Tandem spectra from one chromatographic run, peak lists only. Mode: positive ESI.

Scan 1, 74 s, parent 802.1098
Peak m/z,RA
181.082,1.00
182.087,0.14
183.098,0.33
644.011,0.05

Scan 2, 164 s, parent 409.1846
Peak m/z,RA
391.195,0.26
392.197,0.05
393.199,0.01
407.186,0.05
409.184,1.00

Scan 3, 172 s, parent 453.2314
Peak m/z,RA
267.156,0.03
435.142,0.02
435.220,0.90
436.228,0.15
437.224,0.06
453.230,1.00

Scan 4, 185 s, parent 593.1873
Peak m/z,RA
137.062,0.12
189.051,0.07
205.084,0.07
220.037,0.06
221.040,0.04
233.078,0.07
235.062,0.04
250.083,0.16
251.087,0.24
267.156,0.17
279.121,0.07
281.139,0.07
307.153,0.10
309.166,0.05
337.102,0.22
339.170,0.06
351.142,0.06
351.178,0.19
352.182,0.04
353.176,0.12
354.194,0.06
365.089,0.07
365.133,0.06
383.137,0.05
591.193,0.07
593.189,1.00

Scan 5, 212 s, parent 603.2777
Peak m/z,RA
181.052,0.02
227.062,0.29
228.065,0.03
245.072,0.42
246.076,0.04
263.083,0.35
264.087,0.04
415.169,1.00
416.173,0.20
417.173,0.04
433.180,0.04

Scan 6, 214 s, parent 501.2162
Peak m/z,RA
209.155,0.35
213.074,0.06
259.102,0.08
261.113,0.16
263.130,0.17
265.143,0.73
266.146,0.07
307.154,0.07
342.122,0.08
359.112,0.06
367.115,0.06
435.218,0.05
438.160,0.06
498.172,0.85
499.175,0.30
499.301,0.06
501.217,1.00

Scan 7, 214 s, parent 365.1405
Peak m/z,RA
84.961,0.20
89.059,0.32
137.061,0.77
138.066,0.20
147.118,0.22
149.097,0.21
151.040,0.21
151.077,0.36
155.108,0.19
195.036,0.23
249.078,0.25
261.041,0.21
305.138,0.23
307.153,0.72
349.208,0.26
363.149,0.21
363.182,0.62
365.140,1.00

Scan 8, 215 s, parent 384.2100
Peak m/z,RA
89.059,0.04
107.051,0.02
123.045,0.01
133.090,0.01
137.097,0.01
179.003,0.01
189.044,0.02
196.087,0.01
207.059,0.02
215.095,0.01
233.073,0.02
239.058,0.01
244.132,0.01
277.099,0.02
359.686,0.01
365.201,0.01
381.200,0.01
381.699,0.02
382.196,0.02
384.209,1.00

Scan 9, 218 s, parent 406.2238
Peak m/z,RA
89.061,0.01
100.992,0.01
133.087,0.02
144.078,0.01
145.019,0.01
152.062,0.01
155.070,0.01
177.114,0.01
181.040,0.01
189.048,0.01
196.087,0.01
225.149,0.01
233.072,0.01
240.115,0.01
245.080,0.01
251.085,0.01
277.103,0.01
278.104,0.01
391.217,0.01
403.219,0.02
403.714,0.03
404.214,0.01
406.224,1.00

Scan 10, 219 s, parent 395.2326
Peak m/z,RA
89.061,1.00
95.050,0.04
133.087,0.96
144.080,0.12
160.993,0.04
165.093,0.04
177.113,0.31
199.097,0.06
217.107,0.05
221.139,0.17
225.147,0.05
261.133,0.07
262.164,0.08
265.170,0.04
283.158,0.04
287.146,0.07
331.176,0.07
333.172,0.09
347.163,0.04
375.198,0.05
393.197,0.07

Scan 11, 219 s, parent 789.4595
Peak m/z,RA
789.459,1.00

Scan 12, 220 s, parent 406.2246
Peak m/z,RA
223.138,0.09
225.152,0.18
389.195,0.18
391.214,0.11
406.222,1.00

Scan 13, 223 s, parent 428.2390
Peak m/z,RA
87.046,0.01
89.061,0.01
105.034,0.06
133.085,0.01
149.062,0.04
150.064,0.02
151.067,0.02
160.992,0.01
196.088,0.01
197.010,0.02
207.058,0.02
217.083,0.03
221.114,0.02
230.073,0.10
232.072,0.05
233.084,0.06
267.058,0.01
285.073,0.01
403.220,0.01
403.722,0.01
425.221,0.02
425.731,0.04
428.238,1.00

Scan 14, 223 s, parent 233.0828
Peak m/z,RA
77.041,0.05
77.938,0.04
93.004,0.08
95.052,0.04
96.055,0.03
100.991,0.05
105.036,0.46
106.038,0.10
107.047,0.03
117.005,0.03
147.986,0.11
149.062,0.08
150.066,0.07
160.994,0.30
161.996,0.15
162.997,0.05
163.032,0.03
164.989,0.08
179.007,0.22
180.006,0.21
182.998,0.08
197.017,0.24
198.021,0.17
201.009,0.12
215.025,0.17
216.030,0.09
217.027,0.05
233.081,1.00

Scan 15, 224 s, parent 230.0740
Peak m/z,RA
77.040,0.09
95.050,0.06
100.993,0.06
105.035,1.00
106.039,0.06
117.003,0.05
119.002,0.02
145.019,0.10
147.986,0.11
149.062,0.40
150.065,0.04
160.994,0.78
161.997,0.04
163.031,0.07
165.997,0.12
179.004,0.70
179.975,0.02
180.008,0.04
181.005,0.03
181.042,0.02
184.007,0.09
197.016,0.59
198.017,0.03
215.027,0.34

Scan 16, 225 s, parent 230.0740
Peak m/z,RA
77.040,0.13
95.050,0.06
100.990,0.05
105.035,1.00
106.039,0.12
117.003,0.18
118.981,0.03
145.019,0.12
147.985,0.08
149.062,0.41
150.064,0.03
160.994,0.91
162.003,0.03
163.027,0.06
164.987,0.03
165.997,0.11
179.005,0.94
180.009,0.03
184.009,0.05
197.015,0.68
198.018,0.04
202.014,0.05
215.026,0.40
216.032,0.03

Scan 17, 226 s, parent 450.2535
Peak m/z,RA
89.060,0.01
109.070,0.01
133.087,0.02
177.113,0.01
181.054,0.01
184.108,0.01
196.091,0.01
211.065,0.01
218.104,0.01
233.080,0.02
239.134,0.01
240.118,0.01
259.084,0.01
277.106,0.01
287.067,0.01
393.235,0.01
433.222,0.01
447.242,0.04
447.748,0.02
448.252,0.02
450.253,1.00

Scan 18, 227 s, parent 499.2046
Peak m/z,RA
123.045,0.04
125.064,0.04
151.042,1.00
152.045,0.11
153.056,0.11
154.062,0.04
169.051,0.13
181.055,0.03
185.084,0.25
217.090,0.03
233.082,0.23
234.088,0.03
249.049,0.03
267.059,0.03
277.105,0.05
287.090,0.03
289.112,0.16
289.146,0.64
290.147,0.13
291.159,0.04
293.179,0.03
295.085,0.09
296.090,0.04
313.098,0.03
493.271,0.10
493.773,0.05
497.283,0.03
499.205,0.47

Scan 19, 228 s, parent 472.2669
Peak m/z,RA
89.061,0.01
133.088,0.01
165.055,0.01
166.093,0.01
177.116,0.01
233.083,0.04
261.115,0.03
262.120,0.01
263.130,0.02
264.133,0.01
265.146,0.02
267.126,0.01
469.257,0.04
469.760,0.02
470.264,0.01
472.266,1.00

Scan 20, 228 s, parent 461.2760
Peak m/z,RA
87.046,0.05
89.061,0.65
102.070,0.04
122.067,0.05
133.088,0.71
134.093,0.07
144.079,0.13
166.091,0.07
177.115,0.46
219.065,0.03
221.143,0.09
233.083,0.43
234.087,0.10
243.117,0.06
249.151,0.10
251.134,0.05
251.166,1.00
252.170,0.19
261.116,0.05
263.133,0.04
269.042,0.04
287.153,0.05
289.101,0.04
347.177,0.04
349.191,0.07
375.213,0.05
391.207,0.04
435.227,0.05

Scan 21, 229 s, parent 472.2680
Peak m/z,RA
89.060,0.01
93.072,0.01
133.088,0.02
163.080,0.01
177.118,0.01
233.083,0.10
247.066,0.01
251.162,0.01
259.098,0.01
261.053,0.01
261.114,0.11
262.119,0.01
263.127,0.03
265.107,0.01
265.147,0.05
267.162,0.02
277.080,0.01
447.247,0.01
451.273,0.01
469.258,0.04
469.756,0.02
470.256,0.01
472.268,1.00

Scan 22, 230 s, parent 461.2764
Peak m/z,RA
89.061,0.26
133.088,0.57
149.063,0.09
177.115,0.14
233.084,0.24
233.120,0.10
234.084,0.09
249.120,0.07
249.146,0.07
251.167,1.00
252.172,0.11
261.119,0.07
459.268,0.08

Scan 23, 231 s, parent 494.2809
Peak m/z,RA
89.062,0.01
133.088,0.01
144.080,0.01
177.116,0.01
491.272,0.03
491.775,0.01
492.276,0.01
494.281,1.00

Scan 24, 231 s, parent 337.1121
Peak m/z,RA
109.066,0.03
145.021,0.04
160.996,0.05
173.052,0.07
197.017,0.07
207.057,0.04
215.026,0.04
221.083,0.07
233.076,0.07
235.099,0.06
251.091,0.06
252.092,0.03
259.134,0.03
267.162,0.03
277.101,0.03
317.177,0.05
335.189,1.00
337.114,0.22

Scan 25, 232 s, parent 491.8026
Peak m/z,RA
89.061,0.43
122.067,0.15
133.088,1.00
144.079,0.31
166.094,0.22
177.113,0.32
179.005,0.32
196.087,0.15
207.058,0.18
218.108,0.22
233.078,0.49
240.116,0.43
247.095,0.15
249.153,0.30
261.139,0.16
262.139,0.17
263.096,0.79
263.127,0.16
265.146,0.17
267.065,0.17
267.159,0.25
277.099,0.27
281.178,0.37
311.129,0.17
355.060,0.32
469.263,0.15
490.267,0.24

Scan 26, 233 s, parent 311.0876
Peak m/z,RA
92.051,0.19
108.046,0.40
109.049,0.03
127.052,0.04
141.056,0.04
154.064,0.11
155.071,0.07
156.014,0.39
156.080,1.00
157.017,0.02
157.083,0.07
173.062,0.09
218.027,0.09
230.084,0.04
245.108,0.11
311.088,0.17

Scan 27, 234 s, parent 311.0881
Peak m/z,RA
92.051,0.20
108.047,0.37
109.049,0.03
127.053,0.06
141.056,0.04
149.063,0.03
154.064,0.08
155.071,0.07
156.015,0.33
156.080,1.00
157.015,0.03
157.052,0.02
157.082,0.08
173.062,0.09
218.027,0.10
230.084,0.03
245.108,0.09
311.087,0.14

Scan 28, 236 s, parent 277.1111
Peak m/z,RA
93.070,0.06
107.049,0.13
147.081,0.07
153.029,0.06
173.051,0.09
187.115,0.05
197.018,0.06
277.112,1.00

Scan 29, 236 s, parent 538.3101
Peak m/z,RA
89.062,0.01
177.115,0.01
477.258,0.01
535.301,0.02
535.801,0.01
536.300,0.01
538.310,1.00

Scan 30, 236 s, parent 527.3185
Peak m/z,RA
87.046,0.09
89.062,0.88
90.064,0.09
117.096,0.04
122.067,0.07
131.074,0.06
133.089,1.00
134.092,0.06
144.079,0.20
166.093,0.13
175.102,0.05
177.115,0.54
178.120,0.06
181.053,0.05
188.105,0.07
221.143,0.11
222.148,0.06
233.084,0.07
243.126,0.04
331.177,0.05
347.178,0.05
391.203,0.07
393.221,0.04
419.236,0.06
435.230,0.05
463.259,0.07
524.292,0.09
525.300,0.11

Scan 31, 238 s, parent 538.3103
Peak m/z,RA
80.057,0.01
89.062,0.03
102.068,0.02
124.083,0.01
133.088,0.06
134.091,0.01
151.043,0.01
155.109,0.01
177.115,0.02
178.117,0.01
181.056,0.01
233.084,0.01
249.151,0.02
277.109,0.01
294.139,0.01
301.089,0.01
305.106,0.01
305.138,0.01
309.179,0.01
535.302,0.03
535.805,0.01
536.311,0.01
538.310,1.00

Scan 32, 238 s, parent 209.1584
Peak m/z,RA
77.041,0.17
84.963,0.04
91.058,0.05
93.072,0.07
99.045,0.04
105.035,1.00
149.062,0.57
151.039,0.04

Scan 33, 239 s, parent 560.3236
Peak m/z,RA
89.061,0.01
133.089,0.01
166.094,0.01
177.116,0.01
233.086,0.01
305.143,0.01
347.191,0.01
557.317,0.01
557.819,0.01
560.324,1.00

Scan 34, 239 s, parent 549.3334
Peak m/z,RA
80.056,0.05
89.061,0.35
124.082,0.04
131.093,0.04
133.088,0.61
134.091,0.07
144.079,0.13
166.093,0.13
177.116,0.37
178.118,0.06
188.108,0.08
193.120,0.04
221.144,0.06
233.086,0.22
237.116,0.11
238.116,0.04
281.140,0.04
323.098,0.03
335.190,0.07
337.113,1.00
338.117,0.27
339.120,0.05
375.212,0.05
393.223,0.05
419.234,0.09
507.293,0.05
546.308,0.07
547.307,0.07

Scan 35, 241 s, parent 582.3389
Peak m/z,RA
89.062,0.01
133.089,0.01
144.080,0.01
177.115,0.01
579.328,0.02
579.831,0.01
582.339,1.00

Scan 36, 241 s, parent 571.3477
Peak m/z,RA
89.062,0.52
133.089,1.00
134.092,0.09
144.080,0.47
145.084,0.04
166.093,0.31
177.117,0.56
178.118,0.05
181.056,0.04
184.078,0.09
188.107,0.10
199.096,0.05
221.143,0.20
225.084,0.08
243.099,0.05
243.124,0.06
261.116,0.06
265.172,0.06
283.184,0.07
331.180,0.09
337.110,0.08
365.146,0.13
507.286,0.05
523.290,0.05
567.819,0.08
568.322,0.16
568.821,0.08
569.312,0.10

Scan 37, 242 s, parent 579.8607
Peak m/z,RA
89.062,0.60
131.072,0.23
133.089,1.00
144.080,0.36
149.068,0.18
177.059,0.27
177.116,0.48
196.090,0.18
209.087,0.20
221.140,0.18
233.083,0.30
249.150,0.23
267.165,0.34
289.151,0.19
321.177,0.18
337.109,0.49
339.127,0.21
351.187,0.36
351.216,0.43
353.205,0.22
371.122,0.44
557.317,0.18
577.291,0.25
577.349,0.26
578.299,0.38

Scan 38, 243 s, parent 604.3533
Peak m/z,RA
133.090,0.01
144.080,0.01
177.117,0.01
601.346,0.01
601.844,0.01
604.353,1.00

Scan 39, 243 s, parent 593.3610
Peak m/z,RA
89.063,0.64
107.054,0.16
115.041,0.07
131.052,0.10
133.089,1.00
134.090,0.08
144.080,0.63
166.094,0.13
177.117,0.40
178.120,0.07
187.116,0.17
188.106,0.07
189.132,0.10
210.123,0.06
221.144,0.20
283.178,0.12
287.153,0.07
307.177,0.41
308.181,0.15
337.111,0.07
349.191,0.18
361.197,0.10
365.148,0.08
375.204,0.07
589.818,0.08
590.333,0.19
590.839,0.06
591.323,0.07

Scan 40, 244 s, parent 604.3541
Peak m/z,RA
89.061,0.01
133.090,0.02
144.079,0.01
177.117,0.01
181.055,0.01
233.076,0.01
261.124,0.01
337.125,0.01
365.147,0.01
601.350,0.01
601.852,0.01
602.351,0.01
604.353,1.00

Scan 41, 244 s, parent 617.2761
Peak m/z,RA
89.062,0.06
107.051,0.02
133.089,0.14
144.080,0.07
166.093,0.03
177.117,0.08
178.119,0.01
188.108,0.03
221.144,0.03
265.172,0.01
275.080,0.01
289.951,0.02
291.947,0.01
329.966,0.01
331.965,0.02
335.104,0.04
351.970,0.02
393.983,0.05
411.993,0.01
413.989,0.02
415.986,0.03
455.999,0.05
457.999,0.01
476.010,0.04
478.003,0.09
540.022,0.25
558.034,0.08
617.275,1.00

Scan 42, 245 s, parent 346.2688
Peak m/z,RA
98.978,0.74
105.034,0.70
119.086,0.75
127.116,0.96
133.066,1.00
147.123,0.68
155.111,0.88
173.063,0.82
180.054,0.75
181.051,0.74
346.270,0.86

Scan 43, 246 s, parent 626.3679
Peak m/z,RA
89.061,0.01
133.089,0.01
144.081,0.01
177.117,0.01
289.951,0.01
331.966,0.01
332.965,0.01
476.010,0.01
477.011,0.01
478.007,0.01
479.007,0.01
480.004,0.01
540.025,0.01
541.027,0.03
542.026,0.01
559.044,0.01
622.050,0.01
623.050,0.27
623.361,0.02
623.862,0.01
624.053,0.08
624.348,0.01
626.368,1.00

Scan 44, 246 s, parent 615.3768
Peak m/z,RA
89.062,0.67
102.070,0.16
129.073,0.16
133.088,1.00
134.092,0.18
144.080,0.42
157.098,0.15
166.095,0.51
177.118,0.36
184.078,0.16
187.116,0.12
221.143,0.18
243.129,0.14
275.076,0.16
317.099,0.14
335.103,0.32
336.109,0.11
337.116,0.23
349.210,0.13
351.222,0.21
391.216,0.13
523.292,0.12
582.842,0.11
611.843,0.25
612.342,0.28
613.361,0.41

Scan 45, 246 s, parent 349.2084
Peak m/z,RA
135.119,0.04
149.063,0.09
153.093,0.05
245.120,0.07
293.179,0.07
319.156,0.04
333.216,0.05
347.197,0.13
349.208,1.00

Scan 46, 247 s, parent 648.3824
Peak m/z,RA
89.062,0.01
133.089,0.02
144.082,0.01
166.094,0.01
177.116,0.02
233.086,0.01
335.189,0.01
337.112,0.02
349.172,0.01
351.225,0.01
365.144,0.01
645.366,0.02
645.876,0.01
648.383,1.00

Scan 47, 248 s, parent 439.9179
Peak m/z,RA
89.062,0.18
107.089,0.08
133.089,0.13
181.065,0.09
197.016,0.07
207.056,0.11
213.133,0.07
233.084,1.00
240.116,0.08
277.103,0.08
293.152,0.08
423.244,0.11
437.263,0.76
437.912,0.25
438.256,0.35
439.918,0.60

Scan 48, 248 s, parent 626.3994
Peak m/z,RA
89.062,0.05
133.088,0.05
151.044,0.08
177.117,0.02
205.053,0.02
349.171,0.02
477.019,0.02
479.011,0.03
540.024,0.03
541.027,0.11
559.037,0.03
622.046,0.03
623.052,1.00
624.054,0.28

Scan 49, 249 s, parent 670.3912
Peak m/z,RA
89.062,0.01
133.088,0.02
144.079,0.01
166.094,0.01
177.115,0.01
667.383,0.01
667.883,0.01
668.377,0.01
670.391,1.00

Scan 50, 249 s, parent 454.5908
Peak m/z,RA
89.059,0.22
105.072,0.20
111.045,0.19
139.080,0.17
167.077,0.19
175.111,0.27
196.091,0.19
207.061,0.22
217.046,0.18
227.138,0.20
230.057,0.38
231.063,0.19
233.082,0.75
240.117,0.33
249.113,0.30
249.151,0.34
259.124,0.28
271.105,0.16
303.110,0.17
407.180,0.17
435.282,0.47
451.273,0.20
452.283,1.00
452.922,0.77

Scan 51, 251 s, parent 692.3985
Peak m/z,RA
89.061,0.01
133.087,0.02
144.076,0.01
166.090,0.01
177.113,0.01
188.107,0.01
233.079,0.01
337.107,0.01
485.225,0.01
486.220,0.01
688.866,0.01
689.392,0.02
689.892,0.01
690.392,0.01
692.399,1.00

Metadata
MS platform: maXis
Study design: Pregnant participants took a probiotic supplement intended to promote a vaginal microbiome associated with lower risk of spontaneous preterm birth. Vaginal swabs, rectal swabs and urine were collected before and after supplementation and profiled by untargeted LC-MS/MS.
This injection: run type: blank; method: C18 RP-UHPLC, positive, Bruker maXis Impact
Project: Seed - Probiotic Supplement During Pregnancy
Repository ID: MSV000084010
